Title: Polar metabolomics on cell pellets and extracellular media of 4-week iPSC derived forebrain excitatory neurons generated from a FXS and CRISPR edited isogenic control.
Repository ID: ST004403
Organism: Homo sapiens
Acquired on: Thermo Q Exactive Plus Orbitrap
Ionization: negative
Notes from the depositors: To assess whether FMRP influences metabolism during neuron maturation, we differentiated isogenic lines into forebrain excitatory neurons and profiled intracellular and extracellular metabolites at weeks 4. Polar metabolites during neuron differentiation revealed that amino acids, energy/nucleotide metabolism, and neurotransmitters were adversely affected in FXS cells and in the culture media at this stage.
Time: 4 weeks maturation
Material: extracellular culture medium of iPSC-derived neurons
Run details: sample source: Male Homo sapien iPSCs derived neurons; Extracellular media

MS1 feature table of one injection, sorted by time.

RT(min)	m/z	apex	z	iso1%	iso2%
4.37	253.085	1.5e5	-	-	-
4.37	189.041	1.5e5	-	-	-
4.37	257.116	1.4e5	-	-	-
4.37	246.100	1.4e5	-	-	-
4.37	264.101	1.4e5	-	-	-
4.37	267.100	1.4e5	-	-	-
4.37	266.116	1.3e5	-	-	-
4.37	252.100	1.3e5	-	-	-
4.37	227.068	1.3e5	-	-	-
4.37	97.003	1.2e5	-	-	-
4.37	222.078	1.2e5	-	-	-
4.37	220.084	1.2e5	-	-	-
4.37	215.068	1.2e5	-	-	-
4.37	187.073	1.1e5	-	-	-
4.37	123.030	1.1e5	-	-	-
4.39	113.023	1.5e5	-	-	-
4.42	117.055	3.5e5	-	-	-
4.42	240.085	1.3e5	-	-	-
4.51	82.953	5.6e5	-	-	-
4.51	84.950	2.0e5	-	-	-
4.51	243.081	1.6e5	-	-	-
4.61	130.050	2.6e5	-	-	-
4.63	164.057	1.2e5	-	-	-
4.66	181.050	6.1e5	1	8	-
4.66	135.055	2.8e5	-	-	-
4.66	120.019	2.5e5	-	-	-
4.66	156.056	2.2e5	-	-	-
4.66	174.066	2.1e5	-	-	-
4.66	142.040	1.9e5	-	-	-
4.66	176.082	1.6e5	-	-	-
4.66	199.073	1.4e5	-	-	-
4.66	135.019	1.4e5	-	-	-
4.68	136.051	1.1e6	-	-	-
4.68	122.035	9.5e5	-	-	-
4.68	186.078	9.5e5	-	-	-
4.68	163.062	9.2e5	-	-	-
4.68	90.008	7.4e5	-	-	-
4.68	198.078	6.6e5	-	-	-
4.68	172.062	5.4e5	-	-	-
4.68	177.077	5.1e5	-	-	-
4.68	93.008	5.1e5	-	-	-
4.68	173.046	5.0e5	-	-	-
4.68	160.051	4.7e5	-	-	-
4.68	149.046	4.6e5	-	-	-
4.68	213.089	4.6e5	-	-	-
4.68	187.062	4.4e5	-	-	-
4.68	146.035	4.4e5	-	-	-
4.68	108.019	4.3e5	-	-	-
4.68	158.046	4.0e5	-	-	-
4.68	184.062	3.9e5	-	-	-
4.68	116.024	3.8e5	-	-	-
4.68	125.035	3.7e5	-	-	-
4.68	210.078	3.7e5	-	-	-
4.68	119.024	3.7e5	-	-	-
4.68	161.082	3.4e5	-	-	-
4.68	225.089	3.4e5	-	-	-
4.68	183.067	3.3e5	-	-	-
4.68	164.046	3.2e5	-	-	-
4.68	201.078	3.2e5	-	-	-
4.68	212.094	3.2e5	-	-	-
4.68	152.046	2.9e5	-	-	-
4.68	228.089	2.9e5	-	-	-
4.68	150.030	2.9e5	-	-	-
4.68	203.093	2.8e5	-	-	-
4.68	89.013	2.7e5	-	-	-
4.68	94.003	2.6e5	-	-	-
4.68	138.030	2.6e5	-	-	-
4.68	191.057	2.5e5	-	-	-
4.68	191.093	2.5e5	-	-	-
4.68	169.051	2.4e5	-	-	-
4.68	155.035	2.4e5	-	-	-
4.68	117.019	2.3e5	-	-	-
4.68	166.061	2.3e5	-	-	-
4.68	188.057	2.1e5	-	-	-
4.68	239.105	2.1e5	-	-	-
4.68	211.073	2.1e5	-	-	-
4.68	135.030	2.1e5	-	-	-
4.68	159.030	2.1e5	-	-	-
4.68	199.062	2.0e5	-	-	-
4.68	158.035	2.0e5	-	-	-
4.68	135.067	2.0e5	-	-	-
4.68	158.071	2.0e5	-	-	-
4.68	176.046	2.0e5	-	-	-
4.68	162.078	1.9e5	-	-	-
4.68	140.046	1.9e5	-	-	-
4.68	237.089	1.8e5	-	-	-
4.68	205.073	1.8e5	-	-	-
4.68	179.056	1.8e5	-	-	-
4.68	76.003	1.8e5	-	-	-
4.68	242.105	1.7e5	-	-	-
4.68	255.100	1.7e5	-	-	-
4.68	243.100	1.7e5	-	-	-
4.68	241.084	1.7e5	-	-	-
4.68	176.057	1.6e5	-	-	-
4.68	226.073	1.5e5	-	-	-
4.68	180.077	1.5e5	-	-	-
4.68	177.041	1.5e5	-	-	-
4.68	229.084	1.5e5	-	-	-
4.68	224.094	1.4e5	-	-	-
4.68	122.071	1.4e5	-	-	-
